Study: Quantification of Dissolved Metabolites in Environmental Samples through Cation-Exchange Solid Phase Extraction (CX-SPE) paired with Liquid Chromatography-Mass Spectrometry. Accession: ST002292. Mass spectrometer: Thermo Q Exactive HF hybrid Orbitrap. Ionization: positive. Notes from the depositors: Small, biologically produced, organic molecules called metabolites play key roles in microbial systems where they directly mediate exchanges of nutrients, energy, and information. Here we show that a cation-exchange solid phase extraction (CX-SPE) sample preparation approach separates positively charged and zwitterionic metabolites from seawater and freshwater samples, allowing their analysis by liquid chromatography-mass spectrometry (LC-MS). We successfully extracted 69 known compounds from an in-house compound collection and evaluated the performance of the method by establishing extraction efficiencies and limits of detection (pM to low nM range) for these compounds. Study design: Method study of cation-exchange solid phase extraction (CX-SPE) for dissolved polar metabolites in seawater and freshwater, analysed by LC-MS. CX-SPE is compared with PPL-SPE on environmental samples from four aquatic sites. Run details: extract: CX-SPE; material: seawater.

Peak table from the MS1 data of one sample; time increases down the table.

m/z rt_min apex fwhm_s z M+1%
398.125 3.48 3.4e4 69 - -
97.084 3.48 3.3e4 23 - -
479.118 3.50 9.7e4 19 - -
150.113 3.50 7.5e4 16 - -
203.139 3.50 5.0e4 22 - -
130.006 3.50 3.1e4 12 - -
108.081 3.50 2.2e4 9 - -
371.229 3.50 2.1e4 24 - -
179.064 3.50 2.1e4 16 - -
401.248 3.51 4.2e4 41 - -
139.018 3.51 2.3e4 22 - -
318.301 3.51 2.3e4 25 - -
421.233 3.51 2.1e4 21 - -
467.147 3.53 2.6e4 25 - -
115.051 3.53 2.1e4 27 - -
245.079 3.53 1.7e4 28 - -
292.015 3.54 5.3e4 236 - -
407.050 3.54 3.0e4 108 - -
506.040 3.54 2.9e4 51 - -
138.969 3.54 1.9e4 13 - -
234.185 3.54 1.9e4 12 - -
200.128 3.54 1.8e4 10 - -
161.096 3.56 2.2e4 108 - -
381.110 3.56 1.9e4 12 - -
180.113 3.56 1.9e4 24 - -
208.097 3.56 1.7e4 13 - -
151.062 3.58 2.5e4 19 - -
164.136 3.58 1.9e4 8 - -
369.135 3.58 1.7e4 10 - -
209.013 3.59 1.8e4 9 - -
170.078 3.61 2.0e4 14 - -
147.055 3.62 3.3e4 52 - -
406.057 3.64 2.1e4 34 - -
300.202 3.64 1.6e4 13 - -
140.046 3.65 2.6e4 9 - -
474.145 3.65 2.4e4 13 - -
304.176 3.65 1.8e4 8 - -
227.265 3.67 2.1e4 12 - -
224.128 3.67 1.9e4 8 - -
240.123 3.67 1.8e4 17 - -
154.080 3.69 1.0e5 17 - -
200.071 3.69 3.9e4 27 - -
206.118 3.69 2.6e4 54 - -
536.165 3.69 1.8e4 26 - -
225.123 3.69 1.7e4 13 - -
136.022 3.70 7.0e4 287 - -
318.301 3.70 2.1e4 39 - -
105.045 3.72 1.2e5 8 - -
173.100 3.72 6.3e4 8 - -
288.290 3.72 4.7e4 373 - -
176.001 3.72 4.4e4 4 - -
275.278 3.72 3.5e4 272 - -
103.051 3.72 2.5e4 12 - -
170.081 3.72 2.3e4 8 - -
258.243 3.72 2.1e4 8 - -
403.234 3.72 2.0e4 19 - -
357.967 3.72 1.8e4 10 - -
182.093 3.72 1.6e4 7 - -
708.512 3.73 2.3e4 99 - -
227.263 3.73 2.2e4 12 - -
227.184 3.73 2.1e4 35 - -
406.204 3.73 2.1e4 11 - -
182.191 3.73 1.7e4 8 - -
212.165 3.73 1.7e4 7 - -
485.064 3.75 6.3e4 6 - -
315.002 3.75 5.4e4 5 - -
126.055 3.75 2.7e4 11 - -
224.100 3.75 2.6e4 49 - -
281.150 3.75 2.2e4 9 - -
167.118 3.75 1.5e4 8 - -
273.976 3.76 7.5e4 5 - -
346.118 3.76 6.4e4 6 - -
180.088 3.76 3.4e4 14 - -
696.151 3.76 3.3e4 5 - -
108.045 3.76 2.2e4 18 - -
224.092 3.76 2.0e4 16 - -
382.201 3.76 1.8e4 7 - -
228.215 3.76 1.5e4 11 - -
208.170 3.78 3.0e4 72 - -
93.034 3.78 2.8e4 311 - -
153.077 3.78 2.5e4 107 - -
208.097 3.78 1.9e4 14 - -
230.118 3.78 1.6e4 8 - -
111.081 3.78 1.6e4 11 - -
94.041 3.80 7.8e4 12 - -
154.061 3.80 3.4e4 52 - -
261.123 3.80 2.2e4 21 - -
178.986 3.80 2.1e4 19 - -
144.081 3.80 1.7e4 22 - -
410.374 3.81 2.1e4 32 - -
67.030 3.81 2.0e4 62 - -
381.110 3.81 1.9e4 9 - -
246.134 3.81 1.8e4 57 - -
113.060 3.83 2.3e4 56 - -
370.186 3.83 2.2e4 10 - -
258.279 3.83 2.1e4 16 - -
421.234 3.83 2.1e4 44 - -
467.147 3.83 2.0e4 11 - -
289.176 3.83 1.9e4 21 - -
194.129 3.83 1.8e4 30 - -
152.118 3.83 1.8e4 6 - -
141.114 3.83 1.7e4 15 - -
164.136 3.83 1.6e4 12 - -
416.215 3.84 1.7e4 8 - -
170.097 3.84 1.6e4 11 - -
136.039 3.86 3.3e4 4 - -
154.050 3.86 3.0e4 21 - -
135.055 3.86 2.7e4 12 - -
144.928 3.86 2.4e4 95 - -
61.062 3.86 2.2e4 6 - -
216.067 3.86 1.7e4 8 - -
220.170 3.86 1.7e4 18 - -
139.018 3.86 1.7e4 10 - -
173.071 3.86 1.6e4 7 - -
82.049 3.86 1.5e4 6 - -
153.066 3.87 5.5e4 45 - -
173.092 3.87 2.7e4 20 - -
201.075 3.87 2.6e4 7 - -
369.101 3.87 2.3e4 8 - -
245.095 3.87 2.1e4 16 - -
385.197 3.87 1.7e4 11 - -
286.202 3.87 1.7e4 8 - -
304.176 3.87 1.5e4 10 - -
102.055 3.89 8.6e4 13 - -
78.956 3.89 2.5e4 58 - -
551.108 3.89 2.4e4 6 - -
140.071 3.89 2.3e4 9 - -
200.128 3.89 1.9e4 15 - -
138.969 3.89 1.7e4 7 - -
132.102 3.90 9.9e4 6 - -
128.933 3.90 1.9e4 5 - -
230.248 3.92 1.1e5 18 - -
86.097 3.92 3.7e4 37 - -
244.264 3.92 2.8e4 143 - -
493.327 3.92 1.8e4 25 - -
225.123 3.92 1.8e4 6 - -
342.018 3.92 1.7e4 4 - -
106.066 3.92 1.6e4 7 - -
99.068 3.94 1.0e5 19 - -
366.051 3.94 8.3e4 19 - -
128.071 3.94 5.8e4 32 - -
411.109 3.94 5.6e4 15 - -
315.301 3.94 4.7e4 18 - -
84.045 3.94 4.5e4 24 - -
340.021 3.94 4.5e4 8 - -
336.326 3.94 4.2e4 107 - -
258.170 3.94 3.8e4 7 - -
117.068 3.94 3.3e4 8 - -
109.102 3.94 2.4e4 44 - -
196.097 3.94 2.3e4 93 - -
663.454 3.94 2.3e4 54 - -
195.077 3.94 2.2e4 32 - -
432.388 3.94 1.8e4 13 - -
167.118 3.95 1.7e4 8 - -
371.327 3.97 2.6e4 17 - -
327.158 3.97 2.3e4 13 - -
252.138 3.97 2.2e4 45 - -
73.065 3.97 2.0e4 11 - -
165.139 3.97 1.9e4 15 - -
180.113 3.97 1.9e4 12 - -
403.234 3.97 1.7e4 8 - -
399.347 3.98 2.7e4 10 - -
151.033 3.98 2.1e4 6 - -
191.129 3.98 1.6e4 12 - -
82.049 3.98 1.6e4 5 - -
416.020 3.98 1.5e4 6 - -
358.162 3.98 1.5e4 17 - -
299.160 4.01 2.1e4 71 - -
231.251 4.01 2.0e4 6 - -
452.322 4.01 1.8e4 8 - -
384.978 4.01 1.6e4 6 - -
216.095 4.03 2.5e4 33 - -
354.337 4.03 1.6e4 12 - -
161.005 4.04 3.1e4 11 - -
101.035 4.04 2.7e4 15 - -
277.155 4.04 1.9e4 9 - -
242.285 4.04 1.7e4 16 - -
175.098 4.06 2.4e4 182 - -
382.201 4.06 2.1e4 9 - -
89.060 4.06 2.1e4 32 - -
370.234 4.06 1.8e4 17 - -
240.123 4.06 1.7e4 5 - -
157.170 4.06 1.6e4 8 - -
212.901 4.08 2.4e4 29 - -
218.211 4.08 1.9e4 8 - -
439.211 4.08 1.7e4 10 - -
79.042 4.09 3.3e4 196 - -
406.057 4.11 2.2e4 9 - -
279.159 4.12 2.6e4 88 - -
82.946 4.12 1.8e4 38 - -
187.119 4.14 2.7e4 18 - -
416.215 4.14 2.3e4 17 - -
416.021 4.14 2.1e4 14 - -
234.185 4.14 1.9e4 40 - -
371.229 4.14 1.8e4 22 - -
228.215 4.14 1.5e4 5 - -
357.967 4.16 1.7e4 7 - -
196.170 4.16 1.7e4 7 - -
308.197 4.16 1.7e4 9 - -
124.112 4.16 1.5e4 22 - -
137.082 4.17 1.9e4 6 - -
108.081 4.19 2.4e4 89 - -
202.108 4.19 2.3e4 112 - -
461.139 4.19 2.3e4 19 - -
286.202 4.19 1.7e4 14 - -
105.045 4.20 1.0e5 4 - -
177.114 4.20 1.9e4 25 - -
186.113 4.20 1.8e4 6 - -
135.102 4.20 1.6e4 7 - -
121.076 4.20 1.5e4 12 - -
150.078 4.22 2.9e4 22 - -
505.121 4.22 2.9e4 53 - -
120.056 4.22 2.0e4 18 - -
258.243 4.22 1.9e4 17 - -
316.176 4.23 2.9e4 114 - -
475.297 4.23 2.9e4 141 - -
179.064 4.23 2.2e4 27 - -
369.101 4.23 2.1e4 13 - -
88.022 4.23 1.9e4 28 - -
294.134 4.23 1.9e4 22 - -
166.080 4.23 1.7e4 7 - -
536.166 4.23 1.7e4 6 - -
368.601 4.23 1.7e4 8 - -
289.249 4.23 1.6e4 12 - -
149.060 4.23 1.6e4 6 - -
245.113 4.23 1.6e4 10 - -
304.176 4.25 2.1e4 24 - -
370.187 4.25 1.9e4 6 - -
358.162 4.25 1.7e4 8 - -
100.051 4.25 1.6e4 15 - -
105.034 4.26 2.0e4 22 - -
139.018 4.26 1.9e4 16 - -
217.107 4.26 1.9e4 29 - -
140.107 4.26 1.9e4 14 - -
144.081 4.26 1.8e4 14 - -
474.145 4.28 3.0e4 32 - -
117.103 4.28 2.4e4 36 - -
251.223 4.28 2.0e4 6 - -
381.109 4.28 1.7e4 6 - -
114.067 4.28 1.7e4 18 - -
384.978 4.30 1.5e4 5 - -
140.034 4.31 2.0e4 12 - -
105.045 4.33 1.2e5 8 - -
313.996 4.33 5.5e4 213 - -
467.147 4.33 2.9e4 41 - -
550.709 4.33 1.7e4 10 - -
136.971 4.33 1.6e4 25 - -
82.049 4.33 1.6e4 4 - -
708.512 4.34 2.7e4 46 - -
220.170 4.34 1.9e4 9 - -
371.327 4.34 1.7e4 5 - -
115.087 4.36 7.7e4 38 - -
109.102 4.36 2.1e4 16 - -
148.112 4.37 2.3e4 48 - -
122.024 4.37 2.2e4 15 - -
180.066 4.41 2.1e4 20 - -
100.087 4.42 2.1e4 32 - -
224.092 4.44 1.8e4 8 - -
141.139 4.44 1.6e4 7 - -
176.118 4.44 1.5e4 7 - -
398.994 4.45 2.6e4 33 - -
399.347 4.45 2.5e4 76 - -
150.092 4.45 1.9e4 42 - -
452.322 4.45 1.7e4 12 - -
200.128 4.45 1.7e4 9 - -
245.113 4.45 1.6e4 7 - -
197.092 4.45 1.5e4 18 - -
255.207 4.45 1.5e4 14 - -
150.055 4.47 3.3e4 20 - -
182.081 4.47 2.6e4 90 - -
160.133 4.47 2.3e4 25 - -
151.033 4.47 2.3e4 38 - -
141.114 4.47 2.2e4 24 - -
216.124 4.47 1.9e4 18 - -
388.254 4.47 1.8e4 9 - -
245.096 4.47 1.8e4 19 - -
216.033 4.47 1.7e4 21 - -
164.093 4.47 1.7e4 15 - -
294.134 4.47 1.7e4 10 - -
242.285 4.47 1.7e4 11 - -
383.134 4.47 1.6e4 8 - -
695.146 4.47 1.5e4 6 - -
323.057 4.49 4.1e4 79 - -
289.249 4.49 2.0e4 21 - -
164.136 4.49 1.8e4 15 - -
89.060 4.49 1.7e4 7 - -
657.255 4.49 1.5e4 7 - -
213.087 4.50 8.4e4 16 - -
294.033 4.50 3.8e4 52 - -
216.095 4.50 2.7e4 48 - -
178.986 4.50 2.4e4 55 - -
357.968 4.50 2.0e4 9 - -
180.113 4.50 1.9e4 20 - -
82.049 4.50 1.9e4 8 - -
216.067 4.50 1.7e4 14 - -
209.013 4.50 1.6e4 17 - -
407.050 4.52 2.8e4 54 - -
95.050 4.52 1.9e4 24 - -
85.040 4.52 1.8e4 17 - -
289.176 4.52 1.6e4 20 - -
370.234 4.52 1.5e4 9 - -
406.057 4.52 1.5e4 9 - -
398.265 4.53 2.6e4 165 - -
445.667 4.53 2.4e4 9 - -
369.101 4.53 2.1e4 5 - -
271.140 4.53 2.0e4 5 - -
114.067 4.53 1.9e4 5 - -
434.039 4.53 1.9e4 8 - -
406.204 4.53 1.8e4 14 - -
314.180 4.53 1.8e4 53 - -
226.211 4.53 1.8e4 31 - -
403.234 4.53 1.7e4 12 - -
397.398 4.53 1.5e4 9 - -
145.097 4.55 2.3e4 25 - -
227.256 4.55 2.2e4 30 - -
410.184 4.55 2.1e4 64 - -
663.454 4.55 1.9e4 11 - -
174.113 4.55 1.6e4 11 - -
110.080 4.55 1.6e4 8 - -
382.201 4.56 2.2e4 30 - -
96.058 4.56 1.9e4 38 - -
261.121 4.56 1.8e4 5 - -
127.062 4.58 1.7e4 19 - -
191.129 4.58 1.7e4 15 - -
204.125 4.58 1.5e4 8 - -
229.199 4.59 2.8e4 154 - -
410.375 4.59 2.0e4 21 - -
135.055 4.59 1.7e4 9 - -
233.915 4.59 1.7e4 8 - -
695.145 4.59 1.6e4 6 - -
105.045 4.61 1.1e5 8 - -
100.087 4.61 2.2e4 21 - -
240.142 4.61 1.8e4 17 - -
412.993 4.61 1.8e4 8 - -
280.170 4.61 1.8e4 8 - -
218.212 4.61 1.6e4 10 - -
105.074 4.63 2.2e4 84 - -
474.144 4.63 2.0e4 8 - -
369.135 4.63 1.7e4 6 - -
138.969 4.63 1.6e4 8 - -
358.163 4.63 1.6e4 17 - -
370.186 4.63 1.6e4 10 - -
163.123 4.63 1.5e4 9 - -
257.152 4.64 7.8e4 8 - -
384.156 4.64 2.0e4 29 - -
590.064 4.66 3.2e4 161 - -
179.036 4.66 2.3e4 26 - -
224.092 4.66 1.8e4 30 - -
128.054 4.66 1.7e4 5 - -
137.082 4.67 2.3e4 8 - -
493.327 4.69 2.1e4 7 - -
211.108 4.69 1.7e4 7 - -
185.129 4.70 1.9e4 13 - -
82.066 4.70 1.8e4 26 - -
167.118 4.70 1.7e4 8 - -
258.243 4.70 1.7e4 7 - -
225.123 4.70 1.7e4 17 - -
164.118 4.70 1.6e4 7 - -
171.077 4.72 5.7e4 64 - -
61.062 4.72 2.4e4 16 - -
369.101 4.72 1.9e4 9 - -
304.176 4.72 1.6e4 13 - -
479.192 4.74 1.7e4 6 - -
105.045 4.75 1.2e5 5 - -
154.086 4.75 2.7e4 30 - -
318.300 4.75 2.3e4 26 - -
195.077 4.75 2.0e4 9 - -
345.181 4.75 1.8e4 16 - -
227.184 4.75 1.7e4 17 - -
141.102 4.77 1.8e4 8 - -
115.051 4.77 1.6e4 8 - -
96.056 4.78 8.9e4 13 - -
117.066 4.78 6.5e4 19 - -
134.097 4.78 4.0e4 10 - -
273.254 4.78 1.8e4 8 - -
210.185 4.78 1.5e4 8 - -
493.327 4.78 1.5e4 7 - -
70.041 4.80 2.3e4 14 - -
108.045 4.80 2.2e4 13 - -
314.180 4.80 2.1e4 9 - -
114.067 4.80 2.1e4 17 - -
246.134 4.80 1.9e4 5 - -
85.051 4.80 1.9e4 7 - -
256.264 4.80 1.6e4 9 - -
136.971 4.80 1.6e4 9 - -
370.234 4.80 1.6e4 8 - -
139.098 4.81 2.9e4 136 - -
211.293 4.81 2.4e4 36 - -
212.902 4.81 2.2e4 36 - -
216.124 4.81 2.0e4 37 - -
403.234 4.81 2.0e4 7 - -
220.170 4.81 1.8e4 9 - -
127.125 4.81 1.7e4 11 - -
144.081 4.83 3.1e4 13 - -
288.144 4.83 2.1e4 31 - -
227.254 4.83 1.9e4 18 - -
283.165 4.83 1.6e4 13 - -
172.133 4.83 1.6e4 9 - -
110.080 4.83 1.5e4 11 - -
134.118 4.85 5.0e4 30 - -
